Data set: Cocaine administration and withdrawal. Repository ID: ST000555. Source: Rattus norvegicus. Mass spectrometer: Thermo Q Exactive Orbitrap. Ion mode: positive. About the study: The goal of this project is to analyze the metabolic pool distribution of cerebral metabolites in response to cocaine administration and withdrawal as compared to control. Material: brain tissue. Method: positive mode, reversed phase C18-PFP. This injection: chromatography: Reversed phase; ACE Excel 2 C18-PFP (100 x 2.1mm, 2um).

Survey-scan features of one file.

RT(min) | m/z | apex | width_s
3.89 | 179.2 | 3.0e4 | 17
3.90 | 502.9 | 7.3e4 | 2
3.90 | 846.0 | 5.8e4 | 3
3.90 | 513.8 | 4.9e4 | 2
3.90 | 504.2 | 4.4e4 | 3
3.90 | 843.6 | 2.7e4 | 5
3.91 | 147.1 | 1.1e5 | 8
3.91 | 494.3 | 5.6e4 | 2
3.91 | 832.6 | 3.6e4 | 4
3.91 | 148.1 | 3.5e4 | 11
3.91 | 887.6 | 2.7e4 | 4
3.91 | 306.2 | 7.9e4 | 4
3.91 | 159.2 | 6.3e4 | 3
3.91 | 975.5 | 5.3e4 | 3
3.91 | 972.5 | 4.8e4 | 5
3.91 | 177.0 | 4.5e4 | 21
3.91 | 787.7 | 4.2e4 | 3
3.91 | 191.2 | 4.0e4 | 5
3.91 | 963.9 | 4.0e4 | 3
3.91 | 672.6 | 3.9e4 | 6
3.91 | 968.2 | 3.9e4 | 4
3.91 | 276.0 | 3.5e4 | 3
3.91 | 792.6 | 3.0e4 | 5
3.91 | 881.8 | 2.7e4 | 8
3.92 | 217.1 | 5.5e4 | 11
3.92 | 146.3 | 5.3e4 | 10
3.92 | 912.4 | 4.7e4 | 4
3.92 | 844.5 | 4.3e4 | 2
3.92 | 904.6 | 3.9e4 | 5
3.92 | 905.5 | 3.7e4 | 5
3.92 | 797.4 | 3.4e4 | 4
3.92 | 928.2 | 3.4e4 | 9
3.92 | 974.8 | 3.3e4 | 2
3.92 | 863.4 | 2.8e4 | 4
3.92 | 853.0 | 2.7e4 | 5
3.93 | 292.9 | 7.6e4 | 3
3.93 | 164.1 | 7.1e4 | 9
3.93 | 294.1 | 5.7e4 | 3
3.93 | 904.2 | 3.6e4 | 3
3.93 | 839.7 | 3.1e4 | 3
3.93 | 900.1 | 2.9e4 | 5
3.93 | 837.4 | 2.9e4 | 3
3.93 | 855.4 | 2.9e4 | 3
3.93 | 861.2 | 2.8e4 | 8
3.93 | 856.3 | 2.8e4 | 5
3.93 | 967.6 | 2.7e4 | 5
3.94 | 821.3 | 6.7e4 | 3
3.94 | 317.2 | 5.7e4 | 3
3.94 | 318.2 | 4.9e4 | 2
3.94 | 526.5 | 4.3e4 | 3
3.94 | 694.5 | 3.0e4 | 3
3.94 | 989.3 | 2.7e4 | 3
3.94 | 524.7 | 6.2e4 | 3
3.94 | 203.1 | 5.8e4 | 5
3.94 | 305.1 | 4.8e4 | 2
3.94 | 525.5 | 4.2e4 | 2
3.94 | 835.8 | 3.4e4 | 4
3.94 | 843.1 | 3.3e4 | 4
3.94 | 225.1 | 3.3e4 | 8
3.94 | 788.3 | 3.2e4 | 6
3.94 | 942.5 | 2.8e4 | 8
3.95 | 516.4 | 5.8e4 | 3
3.95 | 536.0 | 4.7e4 | 2
3.95 | 144.2 | 3.3e4 | 11
3.95 | 901.7 | 3.0e4 | 5
3.96 | 830.7 | 5.9e4 | 4
3.96 | 770.5 | 4.4e4 | 1
3.96 | 101.2 | 3.5e4 | 32
3.96 | 236.2 | 3.0e4 | 12
3.96 | 824.4 | 2.8e4 | 2
3.96 | 791.7 | 2.8e4 | 5
3.96 | 820.8 | 2.8e4 | 5
3.96 | 862.1 | 2.7e4 | 5
3.96 | 771.4 | 5.1e4 | 2
3.96 | 258.1 | 2.7e4 | 2
3.97 | 242.0 | 5.4e4 | 3
3.97 | 769.8 | 2.8e4 | 3
3.97 | 483.6 | 2.7e4 | 2
3.98 | 548.2 | 4.3e4 | 2
3.98 | 547.5 | 2.7e4 | 3
3.98 | 546.9 | 7.5e4 | 2
3.98 | 538.4 | 5.2e4 | 2
3.98 | 557.8 | 4.5e4 | 2
3.99 | 298.2 | 6.4e4 | 2
3.99 | 299.2 | 4.7e4 | 2
3.99 | 428.4 | 3.2e4 | 3
3.99 | 268.4 | 2.9e4 | 19
3.99 | 895.3 | 2.9e4 | 4
4.00 | 934.1 | 3.7e4 | 4
4.00 | 813.2 | 3.6e4 | 6
4.00 | 877.7 | 2.9e4 | 6
4.01 | 95.4 | 8.9e4 | 3
4.01 | 775.7 | 5.7e4 | 2
4.01 | 787.1 | 5.4e4 | 3
4.01 | 820.0 | 4.5e4 | 3
4.01 | 174.2 | 4.0e4 | 41
4.01 | 783.7 | 3.0e4 | 8
4.01 | 902.8 | 2.8e4 | 4
4.01 | 768.2 | 9.2e4 | 3
4.01 | 773.8 | 5.8e4 | 2
